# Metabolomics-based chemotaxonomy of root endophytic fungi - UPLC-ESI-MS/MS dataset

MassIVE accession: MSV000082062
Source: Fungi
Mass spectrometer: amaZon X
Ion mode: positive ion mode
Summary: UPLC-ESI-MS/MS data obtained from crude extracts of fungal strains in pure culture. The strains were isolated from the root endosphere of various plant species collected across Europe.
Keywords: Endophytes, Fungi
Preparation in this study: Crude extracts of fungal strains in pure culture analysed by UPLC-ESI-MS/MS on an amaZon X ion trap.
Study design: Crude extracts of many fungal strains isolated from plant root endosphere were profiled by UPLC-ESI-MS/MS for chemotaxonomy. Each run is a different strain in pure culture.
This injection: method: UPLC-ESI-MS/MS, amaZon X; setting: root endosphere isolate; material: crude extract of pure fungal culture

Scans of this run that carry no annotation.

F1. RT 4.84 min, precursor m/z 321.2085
MAJOR [10-100%]:
290.086, 303.087, 301.051, 304.032, 259.153, 161.934, 273.130, 264.100, 287.803, 257.095, 205.132, 301.847, 295.023, 258.213, 291.051, 260.994, 191.212
MINOR [0-10%]:
265.067, 282.900, 207.834, 275.866, 188.928, 285.084, 288.209, 169.990, 133.084, 274.959, 174.866

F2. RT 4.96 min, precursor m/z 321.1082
MAJOR [10-100%]:
301.081, 290.056, 261.004, 303.125, 302.136, 285.136, 192.994, 161.954, 273.095
MINOR [0-10%]:
277.107, 132.108, 291.054, 275.121, 253.991, 289.072, 283.081, 150.916, 286.151, 248.902, 227.050, 235.021, 234.841, 221.094, 209.035, 267.118, 278.111, 225.084, 132.870

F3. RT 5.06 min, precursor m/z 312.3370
MAJOR [10-100%]:
145.009, 176.985, 187.993, 218.021, 142.975, 117.049, 294.977, 146.019, 161.952
MINOR [0-10%]:
176.080, 178.010, 234.953, 297.018, 191.995, 137.018, 121.007, 293.090, 115.052, 202.987, 294.009, 268.031, 237.050, 267.064, 280.037, 240.997, 160.030, 136.082

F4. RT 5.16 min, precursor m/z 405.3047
MAJOR [10-100%]:
389.131, 265.102, 251.084, 387.150
MINOR [0-10%]:
266.071, 359.152, 247.099

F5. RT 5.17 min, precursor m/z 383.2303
MAJOR [10-100%]:
365.115, 347.126, 329.126, 311.108, 366.117, 363.185
MINOR [0-10%]:
330.129, 348.125, 364.070, 312.117, 327.178, 189.067, 293.073, 249.010, 346.143

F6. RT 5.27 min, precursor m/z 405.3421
MAJOR [10-100%]:
387.128, 388.120, 389.145, 247.102
MINOR [0-10%]:
265.150, 386.122

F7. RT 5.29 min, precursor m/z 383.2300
MAJOR [10-100%]:
347.148, 329.123, 365.117, 348.133, 330.139, 311.152, 366.165
MINOR [0-10%]:
363.097, 189.093, 345.150, 312.165

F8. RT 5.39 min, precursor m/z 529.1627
MAJOR [10-100%]:
322.919, 310.932, 323.902, 484.982, 510.967, 294.957
MINOR [0-10%]:
469.940, 219.006, 311.971, 324.974, 511.978, 206.941, 486.001, 482.944, 512.937, 500.911

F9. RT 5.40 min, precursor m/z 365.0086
MAJOR [10-100%]:
347.139, 329.159, 311.162, 348.120, 345.120, 330.143
MINOR [0-10%]:
189.076, 312.189, 221.082, 123.039, 293.061

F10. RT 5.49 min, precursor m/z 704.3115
MAJOR [10-100%]:
529.014, 531.019, 530.018, 532.045, 513.055
MINOR [0-10%]:
532.999, 514.055, 511.061, 493.021

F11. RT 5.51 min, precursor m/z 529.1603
MAJOR [10-100%]:
322.917, 323.907, 484.999, 510.952, 310.893, 511.980, 229.063, 510.017, 376.143, 294.917, 501.001
MINOR [0-10%]:
486.011, 498.028, 513.032, 340.901, 469.896, 486.926, 483.022, 468.042, 471.045, 467.094, 311.858, 470.096, 493.090, 493.936, 463.055, 497.014, 348.113

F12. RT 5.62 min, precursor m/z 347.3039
MAJOR [10-100%]:
329.142, 311.125, 265.098, 293.128, 327.155
MINOR [0-10%]:
221.087, 189.069, 330.111, 201.081, 187.106, 169.113, 273.072, 247.066, 249.054, 309.148, 231.096, 251.145, 177.084, 271.100, 253.101, 255.013

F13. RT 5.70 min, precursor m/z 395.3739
MAJOR [10-100%]:
359.139, 377.128, 327.131, 341.140, 360.114, 187.117, 309.091, 291.101, 345.140
MINOR [0-10%]:
328.128, 223.037, 378.189, 363.101, 342.126, 189.073, 310.138, 299.144, 323.067, 259.039, 205.047, 191.019, 175.066, 239.036, 346.133, 251.048, 177.093, 331.157, 281.090

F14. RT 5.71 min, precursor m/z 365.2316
MAJOR [10-100%]:
347.142, 329.150, 348.117, 311.092, 330.135
MINOR [0-10%]:
293.092, 189.052, 312.167, 187.085, 345.118, 243.114, 123.002, 211.028, 275.126

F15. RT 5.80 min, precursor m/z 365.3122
MAJOR [10-100%]:
347.134, 329.177, 348.103, 330.164
MINOR [0-10%]:
311.120, 189.093, 293.217

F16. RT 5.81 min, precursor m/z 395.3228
MAJOR [10-100%]:
377.130, 359.153, 378.131, 327.112, 360.125, 345.083, 341.134, 376.097, 375.120
MINOR [0-10%]:
309.087, 363.151, 378.984, 357.081, 187.111, 291.073, 358.135, 342.147, 323.091, 317.144, 328.116, 364.124, 189.135, 239.027, 281.053

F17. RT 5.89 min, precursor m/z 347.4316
MAJOR [10-100%]:
329.147, 311.136, 330.117, 221.048
MINOR [0-10%]:
293.142, 189.107, 317.006, 203.020, 187.082, 249.093, 201.081, 312.119, 328.084, 205.090, 122.991, 294.105, 331.200, 251.124, 145.057, 147.019, 213.062

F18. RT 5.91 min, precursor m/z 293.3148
MAJOR [10-100%]:
257.007, 274.984, 258.028, 275.993
MINOR [0-10%]:
239.008, 229.072

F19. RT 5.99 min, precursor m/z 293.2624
MAJOR [10-100%]:
257.015, 275.020, 257.986, 275.996
MINOR [0-10%]:
238.987, 247.059, 275.717

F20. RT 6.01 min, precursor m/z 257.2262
MAJOR [10-100%]:
229.032, 238.985, 225.068, 243.004, 196.967, 214.987, 230.082, 200.992, 198.991
MINOR [0-10%]:
239.968, 182.928, 211.002, 240.148, 184.969, 187.020, 242.117, 228.025, 197.948, 237.952, 211.249, 160.959, 237.003

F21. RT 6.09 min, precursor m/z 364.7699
MAJOR [10-100%]:
347.143, 329.142, 345.136, 327.114, 311.129
MINOR [0-10%]:
346.148, 221.071, 309.136, 187.077, 189.152, 287.152, 328.171, 205.138, 293.079, 291.090, 201.138, 217.100, 348.092, 219.065, 305.107, 249.115, 241.101, 299.113

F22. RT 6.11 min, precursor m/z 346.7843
MAJOR [10-100%]:
329.126, 311.162, 327.095, 309.084, 293.143, 187.144, 205.056, 221.083, 201.077, 249.139
MINOR [0-10%]:
286.981, 189.143, 251.107, 175.077, 147.083, 328.027, 330.077, 265.054, 275.152, 289.122, 273.063, 269.156, 122.987, 119.060, 203.075, 243.080, 185.105, 219.020

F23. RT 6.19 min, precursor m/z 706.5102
MAJOR [10-100%]:
560.291, 561.276, 398.306, 399.271
MINOR [0-10%]:
530.004, 531.982, 562.385, 531.010, 380.390

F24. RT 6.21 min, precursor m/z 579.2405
MAJOR [10-100%]:
560.967, 298.954, 561.973, 515.007, 322.939, 524.968, 542.932
MINOR [0-10%]:
563.022, 497.069, 299.965, 559.932, 348.959, 516.983, 310.990, 338.980, 177.015, 543.941, 482.921, 323.922, 526.037, 498.998, 470.980

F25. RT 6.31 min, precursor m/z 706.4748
MAJOR [10-100%]:
560.261, 561.272, 398.247, 399.360, 530.052, 560.427
MINOR [0-10%]:
380.269, 398.415, 532.036, 542.833, 489.803, 530.978, 531.274, 494.022, 529.678

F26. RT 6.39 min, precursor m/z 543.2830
MAJOR [10-100%]:
324.956, 325.948, 498.996
MINOR [0-10%]:
524.978, 278.964, 514.969, 497.017, 499.999

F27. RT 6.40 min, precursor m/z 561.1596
MAJOR [10-100%]:
542.957, 515.018, 324.967, 497.008, 499.012, 543.959, 515.983, 453.017, 325.963, 498.015, 471.011, 480.996, 516.994
MINOR [0-10%]:
500.032, 524.949, 312.975, 544.985, 541.962, 482.042, 322.969, 313.948, 500.934, 298.984, 454.059, 487.010, 506.931, 540.962, 484.002

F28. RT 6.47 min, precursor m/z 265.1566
MAJOR [10-100%]:
203.009, 218.968, 228.978, 247.037, 219.892
MINOR [0-10%]:
200.932, 191.090, 190.830, 227.147, 173.084, 204.061, 175.073, 217.034, 233.262, 165.053, 245.023, 263.053, 249.990, 160.982, 178.928

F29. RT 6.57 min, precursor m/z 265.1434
MAJOR [10-100%]:
203.005, 218.990, 245.028, 246.993, 228.960, 222.976, 205.002, 191.034, 200.879, 246.100
MINOR [0-10%]:
201.085, 221.034, 177.035, 237.083, 174.990, 219.878, 185.109, 121.991, 163.112, 179.178, 208.855, 203.993, 245.198, 193.161, 230.010, 180.960, 207.115, 217.080

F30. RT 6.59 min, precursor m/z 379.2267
MAJOR [10-100%]:
347.119, 329.127, 348.133, 330.117, 361.120
MINOR [0-10%]:
311.150, 362.135, 343.166, 189.123

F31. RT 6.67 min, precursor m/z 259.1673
MAJOR [10-100%]:
240.999, 229.178, 197.053, 159.053, 213.087, 160.959, 130.990, 238.897, 214.021, 243.959, 203.110, 216.985, 190.991, 239.991
MINOR [0-10%]:
199.959, 230.959, 212.885, 163.016, 185.110

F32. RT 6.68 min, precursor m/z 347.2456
MAJOR [10-100%]:
329.125, 311.115, 330.129, 327.139, 189.101, 187.103, 293.126
MINOR [0-10%]:
312.119, 203.007, 287.094, 221.091, 249.090, 145.048, 207.179, 147.091, 201.064, 122.975, 309.071, 275.096, 185.060, 265.059, 328.124, 190.029, 177.100, 283.170

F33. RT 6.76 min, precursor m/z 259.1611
MAJOR [10-100%]:
216.953, 186.991, 163.027, 159.053, 168.982, 240.988, 144.959, 181.991, 226.084, 231.959, 197.115, 157.115, 200.972, 229.143, 228.879, 212.914, 244.928, 240.742, 241.897, 214.906, 160.084, 179.991
MINOR [0-10%]:
195.177, 188.927

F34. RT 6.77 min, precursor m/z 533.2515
MAJOR [10-100%]:
514.982, 496.979, 471.065, 284.940, 453.042, 488.971, 515.966, 497.956, 490.078, 469.017, 486.978
MINOR [0-10%]:
471.988, 453.999, 498.968, 514.012, 285.883, 517.033, 459.007, 472.954, 312.953, 299.999, 325.043, 424.045

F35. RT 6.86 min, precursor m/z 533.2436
MAJOR [10-100%]:
514.997, 497.017, 284.946, 471.021, 453.017, 516.030, 489.015, 487.024, 497.963, 517.034, 472.072
MINOR [0-10%]:
514.025, 490.048, 453.990, 491.014, 285.948, 488.007, 472.995, 312.892, 468.963, 469.960, 498.972, 478.999, 300.959, 460.053

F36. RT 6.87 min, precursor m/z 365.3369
MAJOR [10-100%]:
347.135, 329.154, 348.134, 330.172, 311.119
MINOR [0-10%]:
189.072

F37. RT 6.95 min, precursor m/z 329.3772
MAJOR [10-100%]:
311.123, 293.124, 312.138, 187.074, 273.041, 147.089, 189.064
MINOR [0-10%]:
145.051, 269.111, 287.091, 283.156, 294.139, 247.052, 251.096, 119.088, 237.058, 275.102, 265.178, 159.037, 185.145, 183.047, 235.001, 255.075, 199.094, 161.064, 211.033, 188.110, 141.026

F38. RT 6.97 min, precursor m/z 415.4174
MAJOR [10-100%]:
302.057, 312.109, 304.086, 303.041, 313.082, 330.068
MINOR [0-10%]:
199.012, 358.079, 238.132, 171.173, 398.130, 397.133, 217.027

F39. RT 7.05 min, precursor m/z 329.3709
MAJOR [10-100%]:
311.128, 293.107, 312.114, 273.101, 187.101, 251.098, 147.071
MINOR [0-10%]:
189.107, 283.143, 201.103, 255.077, 294.110, 247.045, 141.022, 275.134, 221.043, 237.063, 145.070, 265.074, 185.055, 287.085, 119.042, 269.097, 233.040, 159.050, 199.074, 132.998, 203.063

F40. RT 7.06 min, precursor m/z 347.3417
MAJOR [10-100%]:
329.124, 330.144, 311.128
MINOR [0-10%]:
312.131, 293.141

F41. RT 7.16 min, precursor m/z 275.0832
MAJOR [10-100%]:
256.966, 255.020, 228.925, 227.084, 133.064, 212.835, 204.941, 169.015, 197.022, 247.058, 236.937, 256.036, 211.084
MINOR [0-10%]:
147.022, 219.031, 194.967, 260.077, 242.793, 143.959, 176.897, 238.061, 244.865, 247.928, 195.114, 145.143, 230.959, 246.024, 259.869

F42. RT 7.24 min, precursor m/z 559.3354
MAJOR [10-100%]:
540.990, 541.993, 322.998, 497.054, 307.995, 469.051
MINOR [0-10%]:
530.958, 542.984, 515.007, 512.999, 514.035, 498.080, 516.976, 339.056, 470.052, 531.987, 323.989, 522.990

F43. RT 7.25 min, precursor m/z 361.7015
MAJOR [10-100%]:
343.157, 345.106, 327.144, 344.141, 311.073, 187.129, 325.133, 201.041, 221.047
MINOR [0-10%]:
309.214, 189.055, 293.153, 235.118, 305.095, 203.074, 297.130, 342.148, 223.078, 317.174, 287.078, 281.126, 145.085, 161.060, 147.030, 299.134, 307.072, 219.049, 237.064

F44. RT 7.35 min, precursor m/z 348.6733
MAJOR [10-100%]:
329.142, 330.144, 221.059, 311.102, 331.145
MINOR [0-10%]:
251.081, 184.999, 312.113, 295.089, 313.130, 203.070, 189.095, 233.021, 265.075, 293.091, 146.971

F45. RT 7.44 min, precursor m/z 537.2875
MAJOR [10-100%]:
264.991, 272.988, 491.013, 451.032, 217.000, 265.999, 518.950, 458.967
MINOR [0-10%]:
203.037, 273.962, 416.945, 486.928, 491.966, 244.954, 218.944, 445.018, 217.930, 459.931, 487.941, 430.999, 432.962, 191.051, 453.068, 412.968, 266.954

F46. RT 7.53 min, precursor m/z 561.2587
MAJOR [10-100%]:
514.995, 524.982, 542.951, 497.005, 340.964, 500.978, 515.994, 543.991, 525.965, 499.059, 497.986, 517.044, 501.970, 341.952
MINOR [0-10%]:
544.970, 203.028, 312.969, 338.996, 517.976, 489.076, 527.011, 366.986, 368.032, 313.920, 453.104, 542.025, 481.022, 500.059

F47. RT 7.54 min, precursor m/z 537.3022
MAJOR [10-100%]:
264.978, 519.012, 272.964, 491.005, 451.019, 519.983, 493.049, 520.988, 216.980, 491.971, 244.980, 265.963, 518.081, 273.957
MINOR [0-10%]:
494.929, 476.985, 449.005, 203.001, 475.041, 494.037, 500.975, 505.018, 459.034, 219.058, 459.996, 277.083, 431.083, 448.020

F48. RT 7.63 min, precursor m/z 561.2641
MAJOR [10-100%]:
542.972, 515.010, 524.967, 530.991, 340.951, 517.036, 543.981, 497.008, 500.960, 515.971, 544.928, 529.004, 518.010, 499.010, 525.985
MINOR [0-10%]:
533.034, 203.029, 502.004, 499.987, 498.027, 519.025, 270.925, 542.029, 511.034, 534.005, 529.978, 274.028, 471.037

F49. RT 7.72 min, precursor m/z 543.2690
MAJOR [10-100%]:
244.979, 298.966, 514.974, 524.962, 202.966, 296.980, 174.991, 299.978, 525.973, 515.997
MINOR [0-10%]:
245.987, 496.967, 469.032, 324.976, 498.997, 297.961, 506.957, 526.954, 469.979, 482.940, 337.963

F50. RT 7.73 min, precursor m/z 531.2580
MAJOR [10-100%]:
258.958, 272.984, 216.974, 512.911, 445.020, 484.992, 259.923
MINOR [0-10%]:
273.941, 445.992, 494.979, 468.964, 488.006, 315.028, 245.025, 450.936, 444.005, 240.932, 442.964, 185.034

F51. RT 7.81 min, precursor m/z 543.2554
MAJOR [10-100%]:
244.983, 298.954, 524.964, 515.041, 202.966, 296.980, 506.968, 525.974, 174.973, 299.949, 515.979, 523.923, 496.964, 245.945
MINOR [0-10%]:
469.044, 499.014, 526.999, 497.979, 297.976, 507.921, 475.004, 516.954, 470.024, 176.035, 324.989
